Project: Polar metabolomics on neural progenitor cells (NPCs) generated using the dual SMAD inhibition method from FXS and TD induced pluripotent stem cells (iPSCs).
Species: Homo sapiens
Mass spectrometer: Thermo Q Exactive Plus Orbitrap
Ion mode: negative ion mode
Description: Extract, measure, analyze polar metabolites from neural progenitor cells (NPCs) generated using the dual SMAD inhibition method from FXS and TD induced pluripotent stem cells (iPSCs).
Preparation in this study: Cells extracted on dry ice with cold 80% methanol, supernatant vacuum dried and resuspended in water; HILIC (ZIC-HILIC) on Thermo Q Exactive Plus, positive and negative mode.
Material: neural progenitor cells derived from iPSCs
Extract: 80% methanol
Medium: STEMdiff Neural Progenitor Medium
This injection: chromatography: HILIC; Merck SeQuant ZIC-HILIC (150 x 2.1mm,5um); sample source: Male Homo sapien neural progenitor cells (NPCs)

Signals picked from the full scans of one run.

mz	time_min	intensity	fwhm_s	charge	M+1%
182.963	9.30	1.5e5	13	-	-
303.013	9.30	1.1e6	6	1	5
444.032	9.30	5.5e5	4	-	-
466.015	9.30	2.0e5	6	-	-
340.998	9.32	4.5e5	5	-	-
217.989	9.32	3.2e5	7	-	-
464.006	9.32	1.6e5	5	-	-
390.037	9.33	4.6e5	7	-	-
259.971	9.35	6.2e5	6	-	-
167.996	9.35	5.9e5	9	-	-
297.956	9.35	4.8e5	4	-	-
467.091	9.35	4.7e5	9	1	17
408.047	9.35	4.7e5	16	-	-
400.990	9.35	4.1e5	5	-	-
420.964	9.35	2.2e5	4	-	-
275.125	9.35	2.1e5	9	1	13
141.008	9.35	1.8e5	10	-	-
103.998	9.35	1.3e5	43	-	-
421.039	9.35	1.3e5	10	-	-
407.027	9.35	5.4e5	4	1	14
379.008	9.35	1.5e5	6	-	-
406.031	9.35	1.3e5	5	-	-
425.038	9.37	4.7e5	4	-	-
357.948	9.37	4.0e5	7	-	-
377.922	9.37	2.3e5	6	-	-
715.980	9.37	2.0e5	6	-	-
424.042	9.37	1.9e5	3	-	-
163.024	9.37	1.5e5	6	-	-
618.004	9.37	1.5e5	6	-	-
476.985	9.37	1.4e5	7	-	-
229.011	9.37	7.3e5	11	1	4
288.997	9.39	7.3e5	7	-	-
307.007	9.39	6.7e5	7	-	-
261.029	9.39	6.3e5	6	1	6
574.962	9.39	2.3e5	7	-	-
394.959	9.39	1.8e5	6	-	-
170.996	9.39	1.5e5	6	-	-
164.071	9.39	1.3e5	6	-	-
500.931	9.40	3.4e5	9	1	9
296.982	9.40	2.5e5	5	-	-
479.870	9.40	1.5e5	14	-	-
219.978	9.42	9.9e5	11	-	-
241.084	9.42	3.2e5	3	-	-
230.104	9.42	3.0e5	6	-	-
217.073	9.42	3.0e5	4	-	-
230.068	9.42	2.4e5	7	-	-
223.073	9.42	2.3e5	4	-	-
220.083	9.42	2.2e5	4	-	-
242.068	9.42	2.0e5	4	-	-
231.088	9.42	1.7e5	4	-	-
271.095	9.42	1.7e5	7	-	-
231.099	9.42	1.6e5	4	-	-
256.084	9.42	1.6e5	4	-	-
229.073	9.42	1.6e5	4	-	-
226.084	9.42	1.5e5	4	-	-
268.095	9.42	1.5e5	4	-	-
285.111	9.42	1.4e5	4	-	-
271.131	9.42	1.3e5	4	-	-
270.100	9.42	1.3e5	4	-	-
672.939	9.44	3.3e5	6	-	-
78.964	9.44	3.2e5	7	-	-
326.989	9.44	2.3e5	9	-	-
335.879	9.44	2.0e5	11	-	-
308.058	9.44	2.0e5	18	-	-
402.995	9.44	1.7e5	13	-	-
629.897	9.44	1.7e5	11	-	-
199.097	9.44	1.4e5	6	-	-
232.902	9.44	1.3e5	30	-	-
314.893	9.44	1.5e5	11	-	-
457.888	9.46	1.2e6	10	-	-
236.902	9.46	8.0e5	12	-	-
433.942	9.46	6.0e5	7	-	-
335.966	9.46	5.3e5	10	-	-
488.877	9.46	4.4e5	13	-	-
531.919	9.46	4.2e5	9	-	-
336.876	9.46	1.4e5	11	-	-
257.044	9.47	1.7e5	14	-	-
555.865	9.49	3.2e5	11	-	-
426.819	9.49	1.7e5	13	-	-
538.819	9.49	1.7e5	18	-	-
79.300	9.49	1.4e5	7	-	-
338.989	9.49	1.3e5	21	-	-
514.825	9.51	3.4e5	16	-	-
96.506	9.51	3.3e5	9	-	-
97.434	9.51	3.2e5	13	-	-
198.917	9.51	3.0e5	36	-	-
280.036	9.51	2.2e5	13	-	-
193.630	9.51	2.0e5	9	-	-
259.095	9.51	1.7e5	4	-	-
397.890	9.52	3.6e5	11	-	-
618.786	9.52	1.5e5	11	-	-
202.073	9.54	7.9e5	6	-	-
138.066	9.54	7.5e5	28	-	-
176.943	9.54	6.7e5	9	-	-
160.062	9.54	5.3e5	6	-	-
133.039	9.54	5.2e5	6	-	-
184.062	9.54	5.1e5	6	-	-
213.089	9.54	4.7e5	4	-	-
191.057	9.54	4.5e5	6	-	-
255.100	9.54	4.2e5	4	-	-
204.089	9.54	3.7e5	9	-	-
135.066	9.54	3.0e5	7	-	-
212.093	9.54	3.0e5	4	-	-
203.093	9.54	2.5e5	9	-	-
78.980	9.54	2.5e5	13	-	-
298.858	9.54	2.4e5	14	-	-
126.030	9.54	2.3e5	11	-	-
176.057	9.54	2.3e5	6	-	-
211.073	9.54	1.9e5	7	-	-
240.100	9.54	1.9e5	3	-	-
300.909	9.54	1.9e5	12	-	-
122.071	9.54	1.7e5	7	-	-
217.073	9.54	1.4e5	9	-	-
221.068	9.54	1.4e5	6	-	-
316.869	9.54	6.9e5	13	-	-
356.999	9.54	6.5e5	20	-	-
96.958	9.56	8.6e5	7	-	-
96.938	9.56	5.4e5	9	-	-
634.745	9.56	4.1e5	9	1	23
96.980	9.56	3.3e5	6	-	-
586.854	9.56	2.2e5	11	-	-
478.922	9.56	1.9e5	13	1	12
130.050	9.56	1.9e5	46	-	-
496.863	9.56	1.7e5	14	-	-
364.065	9.56	1.3e5	14	-	-
554.779	9.56	2.5e5	15	-	-
133.007	9.58	7.1e5	10	-	-
265.148	9.58	3.1e5	23	-	-
652.756	9.58	3.1e5	13	1	9
96.975	9.58	3.0e5	11	-	-
96.506	9.58	1.9e5	7	-	-
266.088	9.58	1.8e5	18	-	-
140.975	9.58	1.7e5	20	-	-
732.723	9.58	1.7e5	6	-	-
610.800	9.61	7.4e5	17	1	10
436.828	9.61	6.4e5	23	1	6
72.992	9.61	4.7e5	7	-	-
196.062	9.61	2.8e5	7	-	-
277.033	9.61	1.5e5	4	-	-
534.805	9.61	3.7e5	24	-	-
412.883	9.63	9.8e5	23	-	-
274.025	9.63	9.4e5	7	-	-
71.012	9.63	7.4e5	16	-	-
412.870	9.63	5.8e5	28	-	-
76.003	9.63	4.7e5	6	-	-
480.982	9.63	4.5e5	10	1	12
230.991	9.63	4.4e5	13	-	-
125.023	9.63	1.6e5	10	-	-
330.879	9.63	1.5e5	30	-	-
510.861	9.63	1.3e5	24	-	-
237.980	9.65	8.5e5	9	-	-
317.058	9.65	7.3e5	9	-	-
276.980	9.65	2.0e5	13	-	-
132.270	9.65	1.9e5	9	-	-
185.111	9.65	1.7e5	67	-	-
133.762	9.65	1.6e5	6	-	-
319.037	9.66	5.2e5	11	1	6
266.968	9.68	5.5e5	13	-	-
152.985	9.68	2.8e5	11	-	-
133.062	9.68	2.6e5	10	-	-
124.047	9.68	2.5e5	99	-	-
311.169	9.68	2.2e5	33	-	-
423.161	9.68	1.9e5	28	-	-
133.027	9.68	1.5e5	6	-	-
192.066	9.70	2.1e5	39	-	-
446.057	9.72	5.5e5	10	1	24
349.022	9.72	3.8e5	24	-	-
325.184	9.72	2.9e5	20	-	-
279.164	9.72	1.4e5	31	-	-
387.118	9.73	4.5e5	10	1	14
165.018	9.75	2.6e5	11	-	-
98.965	9.75	1.4e5	17	-	-
96.959	9.77	6.3e5	14	-	-
96.976	9.77	2.5e5	13	-	-
164.071	9.77	1.3e5	23	-	-
289.033	9.78	1.1e6	11	1	9
308.099	9.78	3.6e5	7	1	11
122.974	9.80	2.8e5	10	-	-
387.010	9.80	2.7e5	11	1	8
434.864	9.80	2.4e5	17	-	-
474.813	9.80	1.6e5	30	-	-
394.846	9.80	1.3e5	17	-	-
80.964	9.82	5.8e5	51	-	-
319.044	9.82	4.3e5	26	-	-
240.992	9.82	1.5e5	11	-	-
137.033	9.84	6.0e5	11	-	-
311.981	9.84	3.8e5	11	-	-
203.057	9.84	3.1e5	7	-	-
176.057	9.84	3.0e5	7	-	-
168.040	9.84	2.4e5	7	-	-
218.068	9.84	2.3e5	11	-	-
185.046	9.84	2.2e5	13	-	-
407.027	9.84	2.1e5	14	-	-
127.014	9.84	2.0e5	7	-	-
206.068	9.84	1.9e5	7	-	-
148.062	9.84	1.8e5	14	-	-
79.029	9.84	1.8e5	13	-	-
124.014	9.84	1.8e5	10	-	-
203.067	9.84	1.7e5	10	-	-
137.071	9.84	1.7e5	6	-	-
